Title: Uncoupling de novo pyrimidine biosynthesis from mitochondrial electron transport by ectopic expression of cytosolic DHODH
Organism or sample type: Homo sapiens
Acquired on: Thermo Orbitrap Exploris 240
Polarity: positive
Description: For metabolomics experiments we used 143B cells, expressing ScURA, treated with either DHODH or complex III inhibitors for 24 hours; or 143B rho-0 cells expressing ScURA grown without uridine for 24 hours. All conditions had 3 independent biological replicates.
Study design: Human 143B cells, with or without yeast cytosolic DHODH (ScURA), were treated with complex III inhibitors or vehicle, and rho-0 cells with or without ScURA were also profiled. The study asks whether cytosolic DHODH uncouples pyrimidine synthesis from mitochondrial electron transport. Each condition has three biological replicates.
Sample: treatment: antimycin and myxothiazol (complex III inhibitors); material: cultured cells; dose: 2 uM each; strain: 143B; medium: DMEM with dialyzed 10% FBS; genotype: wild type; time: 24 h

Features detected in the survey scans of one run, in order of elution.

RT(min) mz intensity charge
14.04 301.942 8.2e4 -
14.04 294.865 8.1e4 -
14.05 418.881 1.1e6 -
14.05 616.827 4.0e5 -
14.05 638.810 2.9e5 -
14.05 340.894 9.5e4 -
14.05 480.843 6.8e4 -
14.05 202.925 6.4e4 -
14.05 836.756 6.1e4 -
14.05 298.875 6.0e4 -
14.07 440.863 8.9e5 -
14.07 462.845 7.1e5 -
14.07 660.792 2.4e5 -
14.07 682.774 1.8e5 -
14.07 362.876 9.2e4 -
14.07 502.825 7.3e4 -
14.07 384.858 6.7e4 -
14.07 300.908 5.9e4 -
14.09 484.827 3.1e5 -
14.09 546.828 2.6e5 -
14.09 568.809 1.6e5 -
14.09 630.810 1.3e5 -
14.09 322.890 1.1e5 -
14.09 766.756 9.4e4 -
14.09 344.872 6.9e4 -
14.09 506.809 6.7e4 -
14.09 119.070 6.3e4 -
14.10 286.881 9.6e5 -
14.10 326.874 5.5e5 -
14.10 348.881 3.5e5 -
14.10 432.864 2.0e5 -
14.10 304.892 1.5e5 -
14.10 410.882 1.3e5 -
14.10 590.791 1.2e5 -
14.10 652.793 9.4e4 -
14.10 736.774 8.7e4 -
14.10 714.792 7.1e4 -
14.10 494.839 5.9e4 -
14.12 370.863 3.3e5 -
14.12 392.845 2.8e5 -
14.12 454.846 2.5e5 -
14.12 538.828 2.4e5 -
14.12 516.846 2.2e5 -
14.12 494.864 1.8e5 -
14.12 476.828 1.3e5 -
14.12 790.775 8.5e4 -
14.12 410.856 5.9e4 -
14.13 684.811 1.7e5 -
14.13 706.793 1.4e5 -
14.13 622.811 1.3e5 -
14.13 768.794 7.8e4 -
14.13 852.776 7.2e4 -
14.13 874.758 6.6e4 -
14.15 150.112 8.2e4 -
14.15 764.794 7.2e4 -
14.15 795.794 6.3e4 -
14.15 817.776 6.2e4 -
14.16 837.786 7.2e4 -
14.16 806.785 6.4e4 -
14.16 722.802 6.3e4 -
14.16 848.776 6.0e4 -
14.20 316.188 1.8e5 -
14.23 62.983 9.0e4 -
14.23 186.944 6.7e4 -
14.24 128.950 6.5e5 -
14.24 241.216 1.1e5 -
14.24 255.232 1.0e5 -
14.24 113.107 9.6e4 -
14.24 107.070 8.9e4 -
14.26 61.423 1.1e5 -
14.26 72.759 9.8e4 -
14.26 268.893 7.9e4 -
14.27 63.427 2.9e5 -
14.27 68.727 2.2e5 -
14.29 234.077 5.1e5 -
14.29 186.912 1.7e5 -
14.29 578.847 1.6e5 -
14.30 168.941 4.4e5 -
14.30 212.033 2.6e5 -
14.30 158.165 2.0e5 -
14.30 202.922 1.2e5 -
14.30 168.954 1.0e5 -
14.32 340.867 4.2e5 -
14.32 261.131 2.2e5 -
14.32 88.979 1.7e5 -
14.32 711.812 1.3e5 -
14.32 148.097 1.2e5 -
14.32 234.867 1.0e5 -
14.34 292.877 4.4e5 -
14.34 79.648 3.4e5 -
14.34 600.829 1.4e5 -
14.34 79.725 1.3e5 -
14.34 780.835 1.3e5 -
14.35 226.905 2.5e5 -
14.35 155.154 1.9e5 -
14.37 173.078 5.1e5 -
14.37 68.728 4.5e5 -
14.37 730.295 2.7e5 -
14.37 298.923 2.3e5 -
14.37 592.844 1.8e5 -
14.38 212.936 1.1e6 -
14.38 63.428 6.5e5 -
14.38 696.852 4.4e5 -
14.38 274.926 3.5e5 -
14.38 399.889 2.2e5 -
14.38 805.762 1.9e5 -
14.38 582.841 1.4e5 -
14.40 678.770 9.9e5 -
14.40 613.340 6.6e5 -
14.40 896.288 5.7e5 -
14.40 297.922 4.8e5 -
14.40 217.105 3.5e5 -
14.40 332.869 3.2e5 -
14.40 700.768 2.2e5 -
14.41 274.900 9.4e5 -
14.41 602.349 5.7e5 -
14.41 718.834 5.3e5 -
14.41 168.941 5.2e5 -
14.41 886.768 5.0e5 -
14.41 677.314 4.7e5 -
14.41 803.287 4.3e5 -
14.41 253.932 4.2e5 -
14.41 664.350 3.3e5 -
14.41 579.866 2.6e5 -
14.41 234.933 2.3e5 -
14.41 706.841 2.0e5 -
14.41 562.331 1.7e5 -
14.43 106.972 9.7e5 -
14.43 68.728 5.1e5 -
14.43 837.717 5.0e5 -
14.43 762.767 4.7e5 -
14.43 624.832 2.7e5 -
14.43 614.795 2.4e5 -
14.43 294.874 2.1e5 -
14.43 100.721 1.7e5 -
14.44 656.803 1.1e6 -
14.44 234.927 1.1e6 -
14.44 862.813 1.1e6 1
14.44 274.918 1.0e6 -
14.44 488.869 9.8e5 -
14.44 675.341 8.5e5 -
14.44 686.832 7.2e5 -
14.44 168.950 5.1e5 -
14.44 748.332 4.6e5 2
14.44 186.957 3.9e5 -
14.44 721.779 3.6e5 -
14.44 773.758 3.2e5 -
14.44 85.221 3.0e5 -
14.44 874.306 2.9e5 -
14.44 360.897 2.8e5 -
14.44 647.785 2.4e5 -
14.44 85.535 2.1e5 -
14.44 90.201 2.1e5 -
14.46 572.807 1.0e6 -
14.46 63.428 8.2e5 -
14.46 572.820 5.9e5 -
14.46 466.887 5.0e5 -
14.46 226.927 4.9e5 -
14.46 638.798 3.2e5 -
14.46 772.287 2.7e5 2
14.46 551.340 2.6e5 -
14.46 77.205 2.1e5 -
14.46 129.052 1.8e5 -
14.46 128.973 1.6e5 -
14.46 106.216 1.5e5 -
14.46 610.850 1.4e5 -
14.47 823.296 1.1e6 -
14.47 549.869 1.1e6 -
14.47 739.314 1.0e6 2
14.47 442.901 9.7e5 -
14.47 740.785 8.1e5 -
14.47 866.758 7.7e5 -
14.47 528.888 6.6e5 -
14.47 802.817 4.3e5 -
14.47 635.322 3.9e5 -
14.47 740.817 3.7e5 -
14.47 678.787 3.3e5 -
14.47 318.913 3.2e5 -
14.47 519.825 2.9e5 -
14.47 185.115 2.8e5 -
14.47 413.861 2.3e5 -
14.47 660.780 2.2e5 -
14.47 215.089 2.1e5 -
14.47 538.828 2.1e5 -
14.47 687.334 2.1e5 -
14.47 74.982 2.0e5 -
14.47 95.219 2.0e5 -
14.47 66.872 1.6e5 -
14.47 68.093 1.3e5 -
14.49 274.936 8.5e5 -
14.49 835.758 6.7e5 -
14.49 554.815 5.8e5 -
14.49 611.869 5.2e5 -
14.49 292.921 4.8e5 -
14.49 761.797 4.2e5 -
14.49 646.313 3.9e5 2
14.49 730.296 3.8e5 -
14.49 382.905 3.7e5 -
14.49 82.090 3.4e5 -
14.49 509.349 2.3e5 -
